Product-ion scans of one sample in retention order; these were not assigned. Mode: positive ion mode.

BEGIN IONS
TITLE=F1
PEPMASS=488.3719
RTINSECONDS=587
191.0667 65
210.1169 97
216.9298 78
226.9531 67
241.1395 65
244.1427 93
253.2799 72
351.1973 67
358.2724 93
362.2870 71
372.7958 60
375.8563 79
415.1407 83
421.3665 62
470.8317 60
477.3430 88
478.3478 65
485.8533 67
486.2920 86
486.3358 60
486.3653 91
486.5043 100
END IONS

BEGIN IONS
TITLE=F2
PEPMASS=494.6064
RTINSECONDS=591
220.9416 20
226.9507 100
242.2779 32
250.7183 19
288.9177 33
289.9228 20
294.9414 28
320.8555 23
322.8759 19
328.0628 27
346.7963 19
357.1516 20
362.9211 29
424.8905 23
426.9971 21
430.9161 35
431.9121 21
453.1442 19
470.8058 19
471.7820 21
489.6764 20
492.5393 21
END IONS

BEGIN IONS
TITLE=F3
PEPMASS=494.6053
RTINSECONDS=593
156.9879 36
158.9608 37
226.8996 44
226.9504 100
226.9896 52
239.9765 41
242.2861 76
270.3191 68
288.9191 52
297.1364 50
356.8998 36
357.0652 37
357.1442 80
362.9356 50
378.8602 41
408.2542 35
429.1386 36
451.7992 38
462.5369 38
474.2452 38
484.0709 43
492.5564 84
END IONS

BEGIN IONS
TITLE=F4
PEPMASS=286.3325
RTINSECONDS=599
115.9605 16
135.1192 14
144.1036 13
144.8666 13
209.1904 13
215.8821 13
219.1217 15
220.9307 20
236.0971 24
236.9877 16
256.1265 20
259.1221 16
268.3048 16
268.7677 14
269.3127 18
277.0507 13
284.2966 100
284.3309 26
END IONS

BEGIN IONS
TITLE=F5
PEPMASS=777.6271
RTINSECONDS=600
90.9763 28
161.0560 23
184.0725 53
186.8859 31
226.9520 100
242.9274 21
262.9319 26
275.1238 21
288.9251 24
301.1801 21
349.2710 23
435.0927 21
477.5727 24
486.3701 24
510.8669 25
519.3068 25
559.5367 24
583.8842 24
624.8495 21
646.8646 23
665.5137 24
756.3624 21
END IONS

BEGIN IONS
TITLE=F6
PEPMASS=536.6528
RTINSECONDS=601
183.0272 7
200.9565 6
233.0745 7
239.9069 6
252.8829 7
260.8808 7
262.9578 7
284.3282 6
285.1239 6
292.2536 6
299.2993 7
336.9354 14
404.9063 7
472.1226 9
488.3907 7
488.8217 6
495.3032 100
496.3022 18
497.2966 11
529.3346 7
534.3315 8
534.3794 9
END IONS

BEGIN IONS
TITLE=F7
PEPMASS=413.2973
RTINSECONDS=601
109.1017 29
153.0500 16
177.1638 17
249.1600 18
275.9001 14
277.9098 13
282.3088 14
283.7616 15
301.1415 61
302.1429 30
324.2492 14
337.9485 17
346.1916 13
350.2349 13
364.9762 17
371.1621 28
373.1677 17
393.3649 13
397.3391 16
410.4723 100
411.3114 17
411.4731 61
END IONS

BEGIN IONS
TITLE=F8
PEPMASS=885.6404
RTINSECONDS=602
158.9663 9
300.1124 5
301.1425 5
367.2834 4
384.9672 5
410.4724 5
411.4767 9
412.2948 5
413.2105 5
413.2658 50
414.2695 25
415.2859 5
430.9236 6
493.9604 7
494.5625 18
494.8718 5
495.2970 100
495.5630 10
496.3038 59
497.3006 15
511.2720 5
882.7779 5
END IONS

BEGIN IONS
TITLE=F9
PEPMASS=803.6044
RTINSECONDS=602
79.8958 4
226.9529 6
290.7590 4
292.0701 4
301.1366 13
308.8405 3
329.1583 4
362.9315 6
411.4725 4
413.2634 100
414.1149 4
414.2712 37
415.3345 5
430.9095 6
452.6693 4
455.3105 4
464.1671 3
623.5225 3
634.9020 3
635.3131 4
702.8765 3
800.6270 4
END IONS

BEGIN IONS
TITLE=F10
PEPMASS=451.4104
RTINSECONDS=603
123.0401 17
226.9491 17
239.1466 19
318.7056 18
380.8288 16
381.2910 13
388.9637 14
394.1451 17
403.8585 13
413.2653 100
414.2671 13
449.1923 15
END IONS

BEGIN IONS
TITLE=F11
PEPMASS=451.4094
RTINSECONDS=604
180.0997 36
226.2482 31
252.8800 37
261.0192 36
301.1406 27
317.1976 33
326.8881 33
329.0357 29
329.1295 29
370.1873 29
381.2948 27
384.6981 36
387.3016 39
407.1760 29
413.2707 100
414.1880 33
414.2773 33
416.7819 38
448.5303 29
448.8338 33
449.3060 66
END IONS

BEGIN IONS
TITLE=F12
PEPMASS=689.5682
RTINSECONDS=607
158.9597 74
226.9522 81
243.1790 74
263.1195 61
290.9223 63
293.2039 67
297.1515 100
336.9218 86
353.2580 75
372.1732 75
374.2682 61
410.4067 88
416.9383 82
431.9077 77
438.2368 63
496.8130 67
553.7681 88
556.7360 67
595.7336 61
686.3354 65
686.4343 74
687.4435 91
END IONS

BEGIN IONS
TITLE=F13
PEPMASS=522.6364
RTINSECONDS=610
111.0432 50
135.0549 38
184.8868 100
200.9567 51
265.9543 35
271.3188 35
289.2581 42
304.9055 40
320.8708 35
329.1981 41
346.3250 37
357.9403 43
386.1950 49
388.8445 38
452.3859 38
456.8315 37
476.5127 42
485.7652 41
514.2775 48
520.3370 42
520.5749 62
521.0499 59
END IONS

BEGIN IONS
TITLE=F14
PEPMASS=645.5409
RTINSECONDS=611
158.9596 38
175.9556 46
226.9501 100
238.9127 55
250.8842 44
298.2437 32
302.1773 61
302.8521 32
306.8926 31
308.8826 34
362.9265 32
400.2756 39
430.9031 33
442.7967 32
444.8839 37
545.2695 39
583.6443 52
611.4243 45
621.8793 34
643.3882 43
643.4235 38
643.9233 38
END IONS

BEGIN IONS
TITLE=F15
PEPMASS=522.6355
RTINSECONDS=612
184.8905 31
252.8685 43
262.1549 49
270.2805 49
270.3263 58
271.3116 48
296.3393 45
306.1297 45
320.8630 59
321.8619 50
344.3685 41
348.2453 51
360.3229 47
423.7581 50
479.7404 49
481.2884 100
482.2874 47
488.3246 44
519.8372 41
520.5812 84
END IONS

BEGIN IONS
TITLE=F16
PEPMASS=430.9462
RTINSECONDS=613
158.9634 30
182.8924 6
184.8863 6
226.9495 100
228.9512 6
229.0847 7
235.1229 6
239.1490 6
245.1556 6
248.9554 7
252.8749 7
320.8688 9
335.1263 6
362.9232 7
375.1760 6
393.1176 6
397.2589 10
397.3462 6
427.3121 6
428.2174 7
429.2344 6
429.3078 11
END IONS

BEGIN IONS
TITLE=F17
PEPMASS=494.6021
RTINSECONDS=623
90.9819 19
158.9631 19
160.1078 16
184.8864 13
220.9269 14
225.1148 14
226.9481 100
242.2762 14
268.2984 13
302.8931 13
311.9845 13
326.8838 15
356.9013 13
358.1504 17
360.3075 14
362.9264 35
423.7619 17
429.3094 13
451.0697 16
454.7877 13
474.7803 16
492.5508 44
END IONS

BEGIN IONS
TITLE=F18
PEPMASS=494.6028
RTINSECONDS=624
172.9174 12
184.8838 10
217.1208 10
226.9505 100
240.2644 9
242.2856 14
312.8040 11
316.7932 11
333.1589 9
339.8491 9
351.1958 11
357.1428 9
362.9196 19
395.4094 9
414.2763 10
427.0205 9
447.8051 11
448.1630 9
453.7743 9
492.5060 10
492.5500 21
492.6649 10
END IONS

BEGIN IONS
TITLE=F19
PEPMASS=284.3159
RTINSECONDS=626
81.0632 80
98.9616 65
113.1329 62
135.0526 75
140.8196 65
149.0737 82
184.1759 65
194.8937 100
201.9225 65
208.9636 58
216.9218 67
217.1094 77
220.1721 62
228.8775 68
242.3046 70
243.8930 58
246.0574 70
258.7967 65
259.2061 77
263.0258 83
277.7010 90
END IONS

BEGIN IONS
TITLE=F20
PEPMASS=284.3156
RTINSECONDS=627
148.9330 54
169.1579 64
190.2168 61
197.0359 52
203.9986 58
218.9224 64
219.8950 76
222.8792 79
228.2310 60
240.9750 60
243.8879 66
245.8731 73
253.7195 82
261.7144 100
268.2990 73
276.9426 76
282.1656 66
282.2758 57
END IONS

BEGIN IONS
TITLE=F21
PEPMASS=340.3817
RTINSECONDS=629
135.0158 54
140.1854 58
142.1263 62
205.0564 52
220.2080 54
226.8266 52
240.2282 72
249.1418 69
249.8835 68
270.3141 55
274.1419 59
298.3096 100
301.1342 59
321.3186 62
329.2854 62
336.9551 54
338.3431 59
END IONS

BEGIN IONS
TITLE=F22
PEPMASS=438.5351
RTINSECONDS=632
125.8704 33
208.0074 32
214.2513 31
217.1010 31
232.8990 35
242.2836 50
243.2867 35
253.8750 29
258.1889 30
320.8623 32
329.2457 33
346.7961 29
367.8335 31
368.3069 32
371.1626 100
387.0948 30
397.2289 35
400.3640 39
403.4794 31
410.8426 32
411.2339 32
420.9503 29
END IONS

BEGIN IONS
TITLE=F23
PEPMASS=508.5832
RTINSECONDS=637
158.9655 77
226.9538 67
256.2617 70
257.2735 47
284.2948 63
285.2960 100
302.9600 45
306.8922 67
312.8297 55
369.1588 49
374.8786 60
377.4663 57
379.9987 46
402.7361 48
439.1461 64
440.1477 60
463.0713 45
470.2838 46
492.5384 45
500.3854 61
506.5196 57
506.5589 47
END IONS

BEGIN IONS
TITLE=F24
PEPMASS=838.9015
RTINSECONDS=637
158.9700 24
226.9523 100
226.9913 13
228.9561 15
230.9293 8
311.1392 10
359.8670 9
362.9268 18
430.9136 12
441.2872 9
456.8326 9
498.9040 11
504.7657 9
539.0622 12
566.8929 42
632.7942 11
634.8847 17
635.8762 14
679.2546 9
702.8607 35
703.9133 9
836.4730 9
END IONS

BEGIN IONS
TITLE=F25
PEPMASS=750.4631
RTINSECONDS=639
209.1305 3
226.9490 4
312.9137 3
362.9245 5
401.2356 3
430.9003 4
493.3550 3
655.3186 3
693.3441 9
694.3484 4
695.3563 5
709.3801 100
710.3812 43
711.3821 64
712.3803 12
713.3891 6
746.8369 5
747.8457 5
END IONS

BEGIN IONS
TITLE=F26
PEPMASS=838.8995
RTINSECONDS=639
117.0992 12
158.9631 16
174.0211 11
226.9514 100
226.9820 9
270.9683 9
294.9371 14
298.9177 9
320.8618 9
362.9251 16
378.8898 12
430.9117 18
441.2959 9
498.9018 17
509.5821 9
566.8859 31
582.8708 12
626.8611 9
634.8757 12
634.9283 11
702.8705 40
802.7457 9
END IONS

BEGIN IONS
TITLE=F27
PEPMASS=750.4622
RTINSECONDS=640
226.9495 14
447.9040 3
566.8879 4
693.3484 5
695.3478 4
709.3774 100
710.3818 48
711.3787 60
712.3825 16
713.3823 8
719.4857 3
746.8395 4
747.8470 7
END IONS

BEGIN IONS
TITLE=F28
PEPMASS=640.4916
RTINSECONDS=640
158.9617 100
173.1503 54
174.9405 49
226.9557 43
227.9507 64
274.1374 49
283.2786 53
288.1454 49
289.2371 67
301.2113 52
311.2906 44
361.0026 42
485.3430 48
498.8979 45
508.1354 52
530.5063 46
530.5704 46
555.4954 44
577.1334 44
611.0784 62
611.4424 54
638.4803 87
END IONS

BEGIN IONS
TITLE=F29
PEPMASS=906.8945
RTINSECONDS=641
158.9652 9
226.9499 100
327.9133 11
362.9256 27
363.9346 10
388.8449 8
398.4416 9
404.3133 9
430.9076 16
492.7307 11
498.8991 17
530.8409 9
566.8871 10
567.9258 8
616.8665 9
631.3860 9
634.8689 22
646.8231 13
702.8608 15
863.9221 8
903.5705 11
903.6336 9
END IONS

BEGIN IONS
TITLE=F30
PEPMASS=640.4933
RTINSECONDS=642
173.1557 62
226.9502 91
242.9242 50
258.0794 54
283.2795 53
294.9401 55
302.9834 97
308.1658 51
312.2871 55
313.2196 55
340.3593 53
362.9185 100
364.8846 51
370.8188 57
376.9398 50
437.1577 50
446.8836 54
522.5627 58
544.6279 79
575.1473 59
625.5657 63
638.4763 59
END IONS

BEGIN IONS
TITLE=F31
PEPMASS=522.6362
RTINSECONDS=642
158.9622 56
182.8926 41
184.8902 83
202.8960 52
221.8342 44
240.2676 42
253.8913 55
254.2484 45
270.3116 47
283.7077 51
320.8654 100
354.0917 40
362.9299 40
385.2402 48
432.7964 44
441.2978 48
453.1686 45
487.3226 46
488.8436 43
506.5585 46
520.3281 45
520.5803 61
END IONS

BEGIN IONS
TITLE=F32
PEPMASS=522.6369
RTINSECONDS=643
109.0995 44
158.9668 46
177.1581 30
184.8866 100
238.2361 47
243.1814 60
252.8742 60
270.3128 35
271.3158 36
298.3152 35
320.8685 69
335.2138 45
337.9296 30
360.7608 34
388.8488 33
456.8402 37
483.2852 33
510.5740 42
519.3334 36
519.4739 32
520.3228 41
520.8217 32
END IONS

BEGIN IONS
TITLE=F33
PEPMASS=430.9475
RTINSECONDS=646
90.9725 4
146.1196 4
158.9641 19
159.9644 4
162.8258 4
183.1268 4
184.9001 5
211.1492 4
216.9153 3
226.0145 4
226.7989 4
226.8738 4
226.9517 100
227.9539 6
294.9380 6
296.8670 4
320.8646 6
360.2322 4
362.9322 7
428.3009 6
428.4073 4
429.2740 4
END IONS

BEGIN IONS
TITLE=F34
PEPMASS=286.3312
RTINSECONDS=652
111.1161 34
117.9594 29
146.1216 33
184.8915 23
185.0836 31
244.8625 24
249.1529 37
284.1993 29
284.2955 100
284.3326 30
END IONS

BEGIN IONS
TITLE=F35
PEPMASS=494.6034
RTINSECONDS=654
135.0546 15
158.9620 29
162.8765 13
173.9026 16
184.8972 14
226.9517 100
242.2816 21
242.8279 13
243.2870 13
301.1780 12
357.1482 35
359.3677 16
362.9235 14
425.1409 20
432.8085 13
453.3546 13
463.9435 17
465.7866 14
469.2558 13
469.8853 13
472.2000 12
492.5468 12
END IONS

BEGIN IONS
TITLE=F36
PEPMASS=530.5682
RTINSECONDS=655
158.9664 26
226.9512 100
227.9568 14
261.9131 14
365.1049 14
370.2095 19
397.0450 14
419.2521 15
430.9133 17
461.1962 14
462.6758 16
463.8878 15
465.2293 12
469.7990 13
475.3094 14
521.3714 17
527.3237 14
527.5273 14
528.3457 19
528.5257 21
528.5450 11
528.8489 18
END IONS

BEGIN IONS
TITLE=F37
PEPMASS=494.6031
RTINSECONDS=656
121.0045 9
158.9626 27
173.1556 9
223.1132 10
226.9510 100
242.2546 12
242.2834 16
243.2870 10
243.9442 19
270.3188 12
326.8694 9
337.7212 9
357.1416 13
362.9224 11
380.8551 10
394.4444 10
455.3033 11
460.7903 11
465.7796 10
469.9888 9
492.5027 14
492.5474 25
END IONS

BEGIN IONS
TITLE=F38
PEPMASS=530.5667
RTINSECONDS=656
158.9617 76
159.9643 19
184.8810 18
226.9530 100
227.9659 20
271.1642 24
294.9433 19
296.9971 21
336.9720 19
351.1733 20
361.3053 20
430.9044 37
434.0470 22
451.7800 21
461.2688 18
465.2086 34
465.2516 18
482.3060 22
496.6786 20
504.1606 23
521.3259 29
528.4509 25
END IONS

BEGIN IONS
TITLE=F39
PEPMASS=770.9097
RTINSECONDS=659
158.9646 49
184.1730 10
226.8529 10
226.9514 100
228.9491 11
263.1288 14
300.7951 10
362.9260 32
363.9238 10
402.2322 9
430.9162 39
431.9512 10
437.1786 14
498.9042 60
500.9541 9
566.8913 37
567.9172 10
609.7521 12
634.8727 39
702.8660 15
767.5980 11
768.4875 11
END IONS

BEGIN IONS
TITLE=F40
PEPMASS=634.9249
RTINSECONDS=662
146.1145 10
158.0173 9
158.9626 45
164.0465 9
226.9514 100
227.9580 15
243.1781 8
289.0576 8
294.9352 13
300.0048 8
362.9269 94
363.9362 13
364.9311 10
369.1189 8
430.9143 77
430.9735 9
431.9097 10
432.9115 8
469.9366 8
498.8965 35
566.8864 22
615.3945 8
END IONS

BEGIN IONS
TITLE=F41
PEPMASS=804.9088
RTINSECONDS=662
53.0458 7
146.1176 7
148.9688 7
158.9641 10
226.9511 100
227.9576 9
228.9521 7
243.9451 7
362.9253 18
363.9249 6
380.9130 8
430.9126 9
490.3881 7
498.8997 11
536.5727 8
566.8812 17
634.8787 8
637.8015 7
669.4551 7
673.9209 7
703.8832 9
748.7465 6
END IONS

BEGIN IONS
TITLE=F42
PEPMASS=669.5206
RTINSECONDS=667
148.9279 9
159.0372 16
227.0598 100
271.1684 9
330.8978 9
357.3792 11
359.4179 9
363.0998 47
369.3365 9
431.1198 42
499.1415 34
567.1542 20
599.6595 10
600.7834 10
636.7180 11
641.2507 15
648.0978 10
660.2993 10
667.2418 11
667.2943 10
667.4631 9
667.8124 15
END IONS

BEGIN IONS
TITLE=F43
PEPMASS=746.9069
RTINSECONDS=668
159.0422 3
201.0450 5
227.0605 7
448.1164 4
473.1314 3
693.6896 5
709.7217 100
709.8322 4
710.7263 32
711.7208 11
745.1951 4
END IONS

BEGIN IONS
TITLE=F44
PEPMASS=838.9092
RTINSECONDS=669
159.0413 23
160.0458 12
227.0596 100
229.0603 9
277.3175 10
291.3304 10
295.0722 14
329.4070 11
363.0990 23
365.0984 10
389.1267 9
431.1224 37
435.5135 9
457.0508 10
475.1041 9
499.1432 27
567.1627 39
635.1813 26
635.2401 10
703.1971 42
771.2132 11
836.9453 10
END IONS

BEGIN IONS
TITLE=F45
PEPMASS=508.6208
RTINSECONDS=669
163.0194 59
189.1765 43
199.1901 41
227.0582 100
231.0314 34
239.0250 37
307.0460 36
307.3158 44
311.0603 35
371.3307 76
397.4227 38
419.0709 37
439.3615 84
441.3601 36
441.5164 36
442.5190 35
466.7644 36
475.0434 45
492.7805 36
501.3815 44
506.0447 36
506.7814 36
END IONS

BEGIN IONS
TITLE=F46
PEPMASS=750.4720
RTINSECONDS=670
227.0612 10
363.0975 6
448.1120 4
693.6824 4
694.6813 5
695.6779 4
709.7220 100
709.8674 4
710.7256 50
711.7239 64
712.7241 18
713.7382 8
747.2032 5
748.2133 4
END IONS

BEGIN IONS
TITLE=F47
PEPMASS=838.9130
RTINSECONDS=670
159.0380 24
227.0603 100
228.0672 8
229.0631 7
236.2330 7
247.0510 7
278.2759 9
291.3357 10
295.0826 21
363.1012 24
395.0455 7
431.1203 54
460.7126 7
473.1407 8
499.1379 12
567.1542 31
635.1812 20
703.2004 36
705.1986 8
771.2289 25
825.1088 9
829.4020 8
END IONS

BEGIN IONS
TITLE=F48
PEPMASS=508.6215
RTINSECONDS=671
129.0459 57
159.0417 68
227.0586 81
239.0433 73
243.9017 62
257.0253 57
283.3150 83
301.3163 79
307.0400 62
318.9445 67
336.9773 78
363.0892 65
371.3446 68
423.3348 57
438.4420 70
439.2758 90
441.3639 71
454.1914 71
462.5598 65
469.5587 59
472.0247 65
505.7684 100
END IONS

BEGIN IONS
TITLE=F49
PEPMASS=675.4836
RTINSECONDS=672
159.0396 49
177.2068 32
201.0498 46
227.0575 100
249.2954 32
282.2936 32
312.3806 35
337.0925 46
363.0998 59
368.3942 35
371.3490 34
405.0994 34
407.0369 35
431.1581 35
473.1323 46
515.3125 41
536.0643 42
642.7053 32
644.7132 33
656.8074 32
672.7583 32
673.8231 61
END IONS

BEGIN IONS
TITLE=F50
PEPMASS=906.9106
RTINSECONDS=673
107.1346 11
142.1494 11
159.0406 19
219.2066 13
227.0600 100
228.0664 22
295.0802 21
363.0976 57
431.1202 28
432.1166 16
447.1342 11
473.1346 21
497.4209 11
505.4337 12
507.3954 14
544.0274 12
567.1549 14
568.1497 13
635.1795 33
703.1987 22
771.2139 38
890.0248 14
END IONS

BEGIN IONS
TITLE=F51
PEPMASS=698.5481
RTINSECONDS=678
159.0393 12
206.1255 9
227.0622 100
228.0712 10
244.0573 12
269.0775 7
295.0771 9
363.1002 20
431.1200 61
432.1383 7
495.7070 9
499.1427 9
512.6834 7
567.1654 50
573.6151 7
617.1579 8
620.7178 9
650.0278 9
670.2868 7
695.7197 8
696.7542 10
696.9758 18
END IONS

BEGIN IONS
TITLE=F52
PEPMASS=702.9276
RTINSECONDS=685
158.9629 38
159.9672 9
216.9156 10
226.9505 100
294.9430 14
345.1507 10
362.9266 50
363.9298 16
363.9604 9
368.9233 11
430.9114 100
431.9172 14
498.8984 21
554.4291 10
566.8857 18
634.8758 16
636.9046 10
698.9866 48
699.3968 11
699.4880 31
699.9946 22
700.6655 17
END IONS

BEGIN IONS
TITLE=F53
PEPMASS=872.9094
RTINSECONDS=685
226.9504 100
227.9568 9
294.9369 14
299.9460 11
362.9212 32
430.9083 16
431.9257 9
452.5145 9
465.2111 8
468.9781 8
495.8654 9
498.8980 14
502.8771 8
516.4875 10
566.8866 12
578.7955 10
602.1860 12
702.8699 13
736.8508 11
770.8422 12
777.7988 8
804.8600 9
END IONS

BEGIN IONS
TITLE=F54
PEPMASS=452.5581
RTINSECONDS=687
96.0892 62
188.8246 56
188.9859 55
226.9495 55
228.2718 73
238.9025 51
242.2912 69
254.2507 52
254.2824 52
279.0307 63
315.1614 63
315.2003 68
327.0228 55
362.9317 65
371.1598 100
381.3232 56
413.2767 54
419.7592 77
436.4854 49
449.4544 66
END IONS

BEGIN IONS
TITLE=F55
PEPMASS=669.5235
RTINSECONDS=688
90.9768 19
158.9630 45
226.8702 22
226.9504 100
227.9544 14
251.1227 15
309.2796 14
311.2963 15
319.3041 15
329.2466 14
362.9247 72
366.8960 14
430.9086 61
449.2983 13
495.8732 13
498.9030 32
531.0211 14
533.8888 14
558.7936 17
640.4332 14
667.4137 22
667.4856 31
END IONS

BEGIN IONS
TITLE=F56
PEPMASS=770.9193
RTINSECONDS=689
158.9620 14
202.9894 6
213.1661 7
226.9517 100
294.9453 11
347.7501 7
362.9238 35
377.2260 8
415.0442 6
430.9127 50
431.0490 6
431.9133 7
433.0217 7
437.8753 6
462.9004 8
498.8990 56
499.9031 10
566.8851 52
634.8715 26
635.8752 12
702.8623 11
767.5660 6
END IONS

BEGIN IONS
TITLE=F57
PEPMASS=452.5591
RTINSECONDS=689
144.9844 61
184.8892 51
187.0399 49
228.2768 79
242.8678 57
254.7556 56
259.0226 100
337.1097 51
366.4125 53
385.1837 50
385.2459 50
406.0099 67
449.3535 50
450.2536 85
450.5015 49
END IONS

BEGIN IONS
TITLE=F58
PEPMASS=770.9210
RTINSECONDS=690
90.9751 5
142.0575 5
158.9636 26
172.2225 6
226.9509 100
228.9644 6
308.2279 7
362.9271 23
363.9264 6
430.9120 51
431.9259 5
455.3124 6
498.9001 63
499.7721 6
499.9015 7
500.9072 7
566.8889 41
567.8908 10
580.6304 6
634.8790 30
641.1464 6
702.8679 7
END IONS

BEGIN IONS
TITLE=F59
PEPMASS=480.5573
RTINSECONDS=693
147.1204 18
158.1611 18
158.9643 30
226.9539 32
228.2290 26
229.2369 23
239.1715 21
256.2637 100
257.2672 20
272.2277 20
284.2950 18
285.3125 22
311.9290 18
317.1551 22
343.3247 18
365.2840 18
413.2773 18
418.9265 22
441.2975 36
471.4349 19
478.2866 18
478.5258 26
END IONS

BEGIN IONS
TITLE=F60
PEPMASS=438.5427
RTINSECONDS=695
158.9647 56
214.2482 35
219.2575 41
270.3128 39
292.1781 50
301.1706 43
371.1581 100
372.1559 40
376.0852 37
389.1717 28
436.2121 45
END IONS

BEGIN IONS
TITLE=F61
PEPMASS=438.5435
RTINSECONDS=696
226.9476 60
242.2782 31
286.3192 27
293.1741 31
301.1554 28
301.1795 98
332.3580 33
369.1617 22
371.1635 93
372.1769 100
382.1308 27
389.9651 32
406.2250 28
407.2081 36
436.2142 43
436.2433 27
436.9833 27
END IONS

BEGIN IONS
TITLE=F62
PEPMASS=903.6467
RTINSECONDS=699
158.9605 40
226.9508 100
227.9530 11
294.9440 12
362.9249 43
364.9499 10
430.9157 21
431.9027 9
498.8947 22
517.2900 11
556.2407 10
566.8918 9
567.9109 9
579.2473 9
634.8793 31
702.8586 35
770.1171 9
770.8449 9
825.5166 16
885.5460 29
886.5511 25
900.5685 11
END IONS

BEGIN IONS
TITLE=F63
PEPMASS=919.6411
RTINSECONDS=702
227.0591 100
363.1010 44
431.1190 43
438.7150 32
492.4565 29
493.5100 31
499.1475 38
502.4768 38
503.4809 32
506.5115 34
519.5133 36
535.4805 42
567.1633 32
589.5264 30
590.5722 29
677.6317 37
818.6539 28
832.9619 43
833.9487 44
901.9893 49
902.9803 30
918.0257 38
END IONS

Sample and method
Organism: Cyanobacteria
Instrument: maXis
Preparation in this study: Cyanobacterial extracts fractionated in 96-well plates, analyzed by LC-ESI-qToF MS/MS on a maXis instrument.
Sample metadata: method: LC-ESI-qToF MS/MS, maXis
Title: Cyanobacteria
MassIVE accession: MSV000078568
